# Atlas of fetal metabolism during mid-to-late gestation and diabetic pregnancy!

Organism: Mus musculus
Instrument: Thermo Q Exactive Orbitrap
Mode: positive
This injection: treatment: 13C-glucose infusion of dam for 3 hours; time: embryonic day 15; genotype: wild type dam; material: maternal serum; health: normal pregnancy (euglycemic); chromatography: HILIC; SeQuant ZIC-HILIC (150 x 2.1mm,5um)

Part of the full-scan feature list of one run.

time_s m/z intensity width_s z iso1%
800 246.9211 6.4e3 27 - -
803 136.0615 6.5e3 180 - -
807 396.9144 2.3e4 155 - -
807 236.9975 1.7e4 200 - -
807 318.9376 1.6e4 155 - -
807 170.1171 1.4e4 207 - -
810 118.0724 5.4e3 28 - -
813 212.1744 3.3e4 97 - -
813 217.0223 1.0e4 155 - -
813 173.0805 8.7e3 170 - -
813 345.0476 5.7e3 14 - -
817 387.0101 1.8e4 24 - -
817 430.9741 6.4e3 14 - -
817 201.1117 5.2e3 21 - -
820 257.9319 2.0e5 24 - -
820 274.9584 6.4e4 24 - -
820 262.8873 6.0e4 28 - -
820 279.9138 3.7e4 24 - -
820 434.8905 3.0e4 28 - -
820 284.8691 2.9e4 28 - -
820 408.9923 2.1e4 24 - -
820 417.8639 1.5e4 31 - -
820 257.1488 1.2e4 173 - -
820 439.8459 1.1e4 21 - -
820 325.8955 8.1e3 17 - -
820 306.8510 7.1e3 17 - -
820 300.8429 6.2e3 14 - -
827 315.0787 5.6e4 69 1 13
827 212.0840 3.3e4 233 - -
827 212.0722 9.9e3 35 - -
827 175.1017 9.8e3 31 - -
827 309.1644 8.4e3 125 - -
827 185.1167 7.0e3 170 - -
827 183.1012 7.0e3 154 - -
830 337.8977 1.6e5 21 - -
830 354.9243 9.9e4 24 - -
830 342.8532 3.8e4 28 - -
830 359.8797 3.4e4 28 - -
830 147.1310 3.0e4 73 - -
830 364.8351 2.9e4 21 - -
